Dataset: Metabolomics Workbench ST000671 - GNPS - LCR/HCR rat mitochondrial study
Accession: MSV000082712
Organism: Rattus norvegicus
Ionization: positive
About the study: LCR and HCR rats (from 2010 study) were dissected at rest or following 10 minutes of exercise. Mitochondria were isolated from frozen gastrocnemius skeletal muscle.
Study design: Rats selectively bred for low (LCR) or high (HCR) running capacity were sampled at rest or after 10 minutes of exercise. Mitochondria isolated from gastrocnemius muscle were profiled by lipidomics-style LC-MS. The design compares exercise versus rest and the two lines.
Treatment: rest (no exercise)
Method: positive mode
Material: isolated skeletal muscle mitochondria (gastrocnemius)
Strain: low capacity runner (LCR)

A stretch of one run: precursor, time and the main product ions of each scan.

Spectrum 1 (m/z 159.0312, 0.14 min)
54.9851,12
71.9475,6
98.9707,100

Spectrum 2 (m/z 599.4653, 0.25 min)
73.0268,23
87.0412,19
89.0565,52
124.0742,20
133.0802,99
146.0847,15
155.0920,14
177.1040,100
221.1281,47
243.1425,20
265.1535,27
309.1722,14
353.1996,16
597.8520,16

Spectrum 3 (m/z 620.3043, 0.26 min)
73.0299,19
87.0452,14
89.0613,59
102.0678,14
124.0810,23
133.0853,100
155.0987,15
177.1124,74
199.1248,18
221.1382,40
265.1645,21
618.5723,23
618.6602,21
620.3014,26

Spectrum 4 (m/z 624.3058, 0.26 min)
73.0299,23
89.0605,56
124.0815,19
133.0859,100
146.0932,15
155.0994,14
177.1120,79
199.1256,16
221.1387,38
243.1522,14
265.1645,20
622.5751,21
622.6661,19
624.3043,32

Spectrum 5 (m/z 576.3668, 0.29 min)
73.0272,25
87.0413,17
89.0564,75
124.0753,27
133.0797,100
146.0875,25
177.1043,77
199.1167,23
221.1265,42
265.1521,29
309.1817,19
353.1955,21
574.5222,19
574.6130,27

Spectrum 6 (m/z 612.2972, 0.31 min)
73.0295,23
87.0457,25
89.0609,60
102.0676,19
124.0798,22
133.0854,100
146.0946,22
177.1119,86
199.1264,27
221.1392,45
265.1635,20
610.5666,20
610.6599,18
612.2935,22

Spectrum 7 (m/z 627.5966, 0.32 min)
89.0618,62
133.0860,100
177.1101,56
199.1235,26
221.1370,51
243.1566,26
265.1645,26
309.1936,23
339.7137,21
564.3652,34
625.6985,22
625.7942,27
625.8909,25
627.5990,57

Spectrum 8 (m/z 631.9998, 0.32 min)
73.0303,22
87.0445,18
89.0613,55
124.0802,26
133.0856,100
146.0946,16
155.0993,19
177.1110,87
199.1254,19
221.1379,41
243.1523,17
629.9488,16
630.1956,16
631.9989,23

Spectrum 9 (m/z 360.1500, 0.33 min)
69.0322,13
85.0260,44
97.0251,17
115.0335,5
127.0336,100
145.0434,98
163.0533,71
180.0795,13
198.0894,10
259.0701,15
289.0793,24
307.0905,10
325.1002,50
343.1100,16

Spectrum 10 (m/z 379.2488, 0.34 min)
73.0310,7
89.0613,34
133.0859,46
155.0992,8
177.1115,26
199.1242,10
221.1386,17
243.1512,6
265.1651,8
340.2096,5
362.2222,100
370.7348,81
371.2353,6
379.2491,59

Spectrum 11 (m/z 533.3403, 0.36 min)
89.0610,9
112.8989,3
133.0848,10
136.9403,4
177.1093,10
221.1326,3
381.0836,15
383.0826,6
473.1407,4
516.3119,15
524.8241,44
525.3333,4
531.5668,5
533.3376,100

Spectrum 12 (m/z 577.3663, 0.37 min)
89.0595,7
133.0858,9
136.9400,33
166.9503,7
234.9162,28
256.9849,7
265.1697,7
381.0738,24
419.0354,100
517.0102,91
528.2191,14
568.8491,30
575.4482,13
577.3654,92
